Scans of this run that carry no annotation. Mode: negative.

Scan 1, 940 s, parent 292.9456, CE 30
strong (>30%): 274.8807
medium (5-30%): 232.9243

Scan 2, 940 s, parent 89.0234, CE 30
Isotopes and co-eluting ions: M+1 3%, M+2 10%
strong (>30%): 89.0234
weak (<5%): 55.9381 59.0126 65.0289 67.9277 69.0084 71.0127 84.8813 87.0076

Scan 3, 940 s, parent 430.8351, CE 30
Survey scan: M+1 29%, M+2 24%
strong (>30%): 412.8248

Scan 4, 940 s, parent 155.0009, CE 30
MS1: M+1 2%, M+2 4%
strong (>30%): 59.0127
weak (<5%): 58.9834 136.9356

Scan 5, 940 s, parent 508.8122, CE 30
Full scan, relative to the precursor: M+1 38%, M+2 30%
strong (>30%): 490.8017 508.8123
weak (<5%): 412.8245 472.7936

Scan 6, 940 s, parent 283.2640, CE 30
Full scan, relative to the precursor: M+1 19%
strong (>30%): 283.2640
weak (<5%): 201.0250

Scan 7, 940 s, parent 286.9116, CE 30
strong (>30%): 232.9242

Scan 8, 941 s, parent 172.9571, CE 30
strong (>30%): 154.9465
medium (5-30%): 172.9572
weak (<5%): 76.9688 154.8218 155.0683

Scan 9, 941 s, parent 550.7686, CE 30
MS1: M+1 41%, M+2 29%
strong (>30%): 532.7585 550.7691
medium (5-30%): 274.8806
weak (<5%): 121.1062 184.1083 227.9460 266.1938 281.9787 300.0366 394.9851 415.8195 437.5134 508.8133 532.8050

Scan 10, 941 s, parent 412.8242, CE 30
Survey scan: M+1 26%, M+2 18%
strong (>30%): 412.8248
weak (<5%): 82.9531 370.8684 395.8213

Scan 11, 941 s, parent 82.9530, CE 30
strong (>30%): 82.9531
weak (<5%): 66.9581

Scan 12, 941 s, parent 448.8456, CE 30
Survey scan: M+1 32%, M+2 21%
strong (>30%): 412.8248
weak (<5%): 370.8681

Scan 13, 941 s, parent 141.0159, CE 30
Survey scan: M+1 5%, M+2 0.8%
strong (>30%): 59.0127
medium (5-30%): 57.4484 65.7225 76.4404

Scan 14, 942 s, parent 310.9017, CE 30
strong (>30%): 274.8807 292.8913
weak (<5%): 232.9243

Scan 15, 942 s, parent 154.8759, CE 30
strong (>30%): 59.0127
weak (<5%): 58.9834 59.0413 136.9358

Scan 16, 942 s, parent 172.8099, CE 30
strong (>30%): 154.9465
weak (<5%): 76.9688 136.9355 154.8217

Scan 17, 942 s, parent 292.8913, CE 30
strong (>30%): 274.8807
medium (5-30%): 232.9243 292.8913

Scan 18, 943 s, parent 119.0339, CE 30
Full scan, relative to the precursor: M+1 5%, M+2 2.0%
strong (>30%): 52.4330 53.6018 71.6938 73.3520 78.4711 82.2223 86.4069 87.2398 93.6225 94.0289 95.6949 96.4789 111.8313

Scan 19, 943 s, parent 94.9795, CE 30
strong (>30%): 76.9689
medium (5-30%): 94.9796
weak (<5%): 76.9253

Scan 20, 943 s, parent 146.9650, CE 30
strong (>30%): 61.9872
medium (5-30%): 53.5840 55.1363 61.1155 85.5811 92.9725 137.1144
weak (<5%): 52.2168 52.4381 70.4367 72.1544

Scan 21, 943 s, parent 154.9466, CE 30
strong (>30%): 59.0128 154.9465
weak (<5%): 136.9358

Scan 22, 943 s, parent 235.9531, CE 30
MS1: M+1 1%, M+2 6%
strong (>30%): 61.9872
medium (5-30%): 217.9092

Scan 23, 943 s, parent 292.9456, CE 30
strong (>30%): 274.8807
medium (5-30%): 232.9243

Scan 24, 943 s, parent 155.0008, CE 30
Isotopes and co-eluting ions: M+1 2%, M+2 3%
strong (>30%): 59.0128
weak (<5%): 58.9834 59.0414 136.9358

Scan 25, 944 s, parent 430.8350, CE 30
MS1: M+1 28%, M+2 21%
strong (>30%): 412.8247

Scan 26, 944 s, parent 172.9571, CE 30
strong (>30%): 154.9465
medium (5-30%): 172.9572
weak (<5%): 76.9688 136.9357

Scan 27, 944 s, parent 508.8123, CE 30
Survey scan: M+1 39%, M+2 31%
strong (>30%): 490.8017 508.8124
medium (5-30%): 412.8244
weak (<5%): 472.7914

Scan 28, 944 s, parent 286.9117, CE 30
strong (>30%): 232.9242

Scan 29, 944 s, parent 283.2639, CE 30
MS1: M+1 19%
strong (>30%): 283.2639
weak (<5%): 201.0253

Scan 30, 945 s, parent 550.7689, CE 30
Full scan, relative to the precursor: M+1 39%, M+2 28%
strong (>30%): 532.7581 550.7692
medium (5-30%): 274.8804
weak (<5%): 73.8905 121.1062 158.1811 212.9013 227.9337 227.9450 235.9157 337.7409 376.6544 464.7302 508.8112

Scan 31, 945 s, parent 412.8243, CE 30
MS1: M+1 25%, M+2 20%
strong (>30%): 412.8246
weak (<5%): 82.9530

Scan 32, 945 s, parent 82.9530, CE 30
strong (>30%): 82.9531
weak (<5%): 66.9581

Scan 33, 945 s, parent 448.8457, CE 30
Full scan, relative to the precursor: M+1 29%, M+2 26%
strong (>30%): 412.8249
weak (<5%): 370.8684

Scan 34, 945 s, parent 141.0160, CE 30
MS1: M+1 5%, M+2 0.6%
strong (>30%): 59.0127
medium (5-30%): 53.4443 57.2512 60.2932 62.9631 65.8225 69.2397 77.5093 83.6372 88.3004 88.8140 107.2783 111.4857 117.4662

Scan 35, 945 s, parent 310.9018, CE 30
strong (>30%): 274.8807 292.8913
weak (<5%): 232.9243

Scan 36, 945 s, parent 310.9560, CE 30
strong (>30%): 274.8806 292.8911
weak (<5%): 232.9242

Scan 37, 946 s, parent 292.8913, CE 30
strong (>30%): 274.8807
medium (5-30%): 232.9243 292.8912

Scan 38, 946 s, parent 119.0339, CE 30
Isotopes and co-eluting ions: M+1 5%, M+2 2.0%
strong (>30%): 64.8782 82.5154 87.1447 87.9756 90.7664

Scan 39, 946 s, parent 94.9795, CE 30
strong (>30%): 76.9689
medium (5-30%): 94.9795

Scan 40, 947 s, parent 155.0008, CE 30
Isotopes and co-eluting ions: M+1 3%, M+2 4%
strong (>30%): 59.0127
weak (<5%): 58.9833 59.0413 136.9358

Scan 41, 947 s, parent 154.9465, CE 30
strong (>30%): 59.0128
medium (5-30%): 154.9464
weak (<5%): 58.9834 136.9357

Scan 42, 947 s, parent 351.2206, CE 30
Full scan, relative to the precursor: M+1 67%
strong (>30%): 116.9275 255.2326 274.8806 292.8912
medium (5-30%): 96.9589 294.8880 314.8725 332.8442
weak (<5%): 78.9580 158.1875 275.8808 277.7183 284.2366 293.8908

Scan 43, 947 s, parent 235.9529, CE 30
strong (>30%): 61.9872
weak (<5%): 61.9557 217.9091

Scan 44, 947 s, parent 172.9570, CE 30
strong (>30%): 154.9465
medium (5-30%): 172.9571
weak (<5%): 76.9688 136.9355 154.8216

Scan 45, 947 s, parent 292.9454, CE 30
strong (>30%): 274.8808
medium (5-30%): 232.9243

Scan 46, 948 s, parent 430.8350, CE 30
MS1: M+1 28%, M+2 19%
strong (>30%): 412.8247

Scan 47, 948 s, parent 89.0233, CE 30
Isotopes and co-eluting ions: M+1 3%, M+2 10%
strong (>30%): 89.0233
weak (<5%): 58.6399 67.7767 71.0127 72.0380

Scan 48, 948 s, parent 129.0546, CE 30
strong (>30%): 69.9446 85.0652 98.8774

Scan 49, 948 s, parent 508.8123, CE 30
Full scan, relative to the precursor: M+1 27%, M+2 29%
strong (>30%): 490.8018 508.8124
medium (5-30%): 412.8245
weak (<5%): 472.7900

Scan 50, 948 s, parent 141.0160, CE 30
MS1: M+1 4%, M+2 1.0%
strong (>30%): 59.0128
medium (5-30%): 51.0808 52.8768 53.3393 53.3426 53.8658 54.4187 81.6498 81.8517 86.4840 100.4720 100.9407 107.2731

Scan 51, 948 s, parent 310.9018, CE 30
strong (>30%): 274.8807 292.8912
weak (<5%): 232.9242

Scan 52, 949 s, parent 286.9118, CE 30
strong (>30%): 232.9243

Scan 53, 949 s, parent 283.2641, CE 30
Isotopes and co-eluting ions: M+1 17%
strong (>30%): 283.2640
weak (<5%): 201.0248

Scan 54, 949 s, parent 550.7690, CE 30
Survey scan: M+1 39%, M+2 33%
strong (>30%): 532.7580 550.7690
medium (5-30%): 274.8806
weak (<5%): 61.0557 122.0805 226.9149 226.9281 271.2226 333.9344 372.3692 448.0385 472.4642 508.8128

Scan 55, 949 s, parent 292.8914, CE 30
strong (>30%): 274.8806
medium (5-30%): 232.9242 292.8911

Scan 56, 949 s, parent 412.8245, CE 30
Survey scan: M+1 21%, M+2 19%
strong (>30%): 412.8245
weak (<5%): 82.9531 370.8677

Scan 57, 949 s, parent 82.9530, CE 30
strong (>30%): 82.9530
weak (<5%): 66.9581

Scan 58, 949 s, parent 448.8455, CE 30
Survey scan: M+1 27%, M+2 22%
strong (>30%): 412.8248
weak (<5%): 370.8688

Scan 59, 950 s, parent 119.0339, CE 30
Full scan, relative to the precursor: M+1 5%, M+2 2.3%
strong (>30%): 50.1296 52.1230 57.0790 65.3176 67.1106 73.5883 76.8511 83.4843 86.6029 94.0288 109.0022

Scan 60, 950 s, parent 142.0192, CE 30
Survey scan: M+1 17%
strong (>30%): 59.0127 60.0161 73.9385
medium (5-30%): 58.0774

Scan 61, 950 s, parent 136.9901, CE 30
strong (>30%): 94.9796
medium (5-30%): 76.9690
weak (<5%): 53.8921 84.0587 86.0505 134.1391

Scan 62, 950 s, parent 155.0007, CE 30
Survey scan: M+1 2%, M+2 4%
strong (>30%): 59.0127
weak (<5%): 58.9834 59.0413 136.9358

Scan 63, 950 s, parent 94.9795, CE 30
strong (>30%): 76.9689
medium (5-30%): 94.9796

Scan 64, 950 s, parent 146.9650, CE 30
strong (>30%): 61.9872
medium (5-30%): 55.4276 61.6437 66.1807 70.6877 77.5067 85.9394 135.3459 141.0359 145.2260

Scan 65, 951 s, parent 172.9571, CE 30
strong (>30%): 154.9465
medium (5-30%): 172.9571
weak (<5%): 76.9688 136.9355 154.8218

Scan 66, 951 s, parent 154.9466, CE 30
strong (>30%): 59.0127 154.9465
weak (<5%): 58.9834 59.0430 136.9358

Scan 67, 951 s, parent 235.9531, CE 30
strong (>30%): 61.9872
weak (<5%): 217.9090

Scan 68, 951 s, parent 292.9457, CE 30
strong (>30%): 274.8806
medium (5-30%): 232.9243

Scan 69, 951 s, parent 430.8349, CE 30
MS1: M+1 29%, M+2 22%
strong (>30%): 412.8247

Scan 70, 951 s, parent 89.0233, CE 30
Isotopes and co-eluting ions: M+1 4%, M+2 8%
strong (>30%): 89.0233
weak (<5%): 54.0818 71.0127 85.8786 87.0078

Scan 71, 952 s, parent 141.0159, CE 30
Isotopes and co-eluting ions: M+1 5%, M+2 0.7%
strong (>30%): 59.0127
medium (5-30%): 83.1124 85.8762 109.8760 125.0779 128.1505 131.8879

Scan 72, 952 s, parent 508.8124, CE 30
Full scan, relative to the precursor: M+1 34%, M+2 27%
strong (>30%): 490.8016 508.8124
weak (<5%): 412.8242 472.7895 490.7581

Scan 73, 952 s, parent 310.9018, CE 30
strong (>30%): 274.8806 292.8912
weak (<5%): 232.9241

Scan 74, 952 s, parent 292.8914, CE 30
strong (>30%): 274.8806
medium (5-30%): 232.9242 292.8912

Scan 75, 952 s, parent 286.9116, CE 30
strong (>30%): 232.9242
weak (<5%): 232.6943

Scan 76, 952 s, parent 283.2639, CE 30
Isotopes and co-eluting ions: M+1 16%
strong (>30%): 283.2642
weak (<5%): 201.0251

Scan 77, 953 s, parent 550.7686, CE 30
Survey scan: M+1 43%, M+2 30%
strong (>30%): 532.7581 550.7690
medium (5-30%): 274.8805
weak (<5%): 123.9407 148.1260 158.1665 210.8222 226.9278 253.2256 387.8580 420.7047 460.7589 485.3614 508.8115

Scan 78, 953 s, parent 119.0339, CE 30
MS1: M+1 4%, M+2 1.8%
strong (>30%): 65.6501 78.1870 106.2914 107.2670 113.3180 115.9326

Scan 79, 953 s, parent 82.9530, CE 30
strong (>30%): 82.9530
weak (<5%): 66.9581

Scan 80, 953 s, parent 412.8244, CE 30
strong (>30%): 412.8247
weak (<5%): 82.9530 370.8682

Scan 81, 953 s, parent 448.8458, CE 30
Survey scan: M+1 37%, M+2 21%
strong (>30%): 412.8248
weak (<5%): 370.8686

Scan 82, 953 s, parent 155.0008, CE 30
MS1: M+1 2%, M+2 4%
strong (>30%): 59.0127
weak (<5%): 58.9834 59.0414 136.9359

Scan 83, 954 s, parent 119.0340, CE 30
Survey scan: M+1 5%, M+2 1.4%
strong (>30%): 62.2277 65.6644 77.9832 79.8899 88.5597 89.5215 94.0288 107.2729

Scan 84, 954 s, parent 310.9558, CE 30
strong (>30%): 274.8807 292.8913
weak (<5%): 232.9244

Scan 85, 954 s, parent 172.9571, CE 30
strong (>30%): 154.9465
medium (5-30%): 172.9572
weak (<5%): 76.9689 136.9356 154.8219

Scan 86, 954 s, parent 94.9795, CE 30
strong (>30%): 76.9689
medium (5-30%): 94.9796

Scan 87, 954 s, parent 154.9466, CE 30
strong (>30%): 59.0128 154.9465
weak (<5%): 58.9835 136.9358

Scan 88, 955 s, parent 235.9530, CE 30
strong (>30%): 61.9872
weak (<5%): 217.9089

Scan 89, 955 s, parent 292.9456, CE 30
strong (>30%): 274.8807
medium (5-30%): 232.9242

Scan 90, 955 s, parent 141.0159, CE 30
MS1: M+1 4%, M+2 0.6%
strong (>30%): 59.0127
medium (5-30%): 64.0546 119.9360 138.0600

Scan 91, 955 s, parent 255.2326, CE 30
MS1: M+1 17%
strong (>30%): 255.2328
medium (5-30%): 154.9464 172.9571
weak (<5%): 176.9286 194.9390 236.9376

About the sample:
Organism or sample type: Mus musculus
Instrument: Thermo Q Exactive HF-X Orbitrap
Treatment: fasting 18 h
Genotype: hepatic Pptc7 knockout
Extract: acetonitrile/methanol/water 4/4/2
Method: HILIC negative mode
Material: Liver
Title: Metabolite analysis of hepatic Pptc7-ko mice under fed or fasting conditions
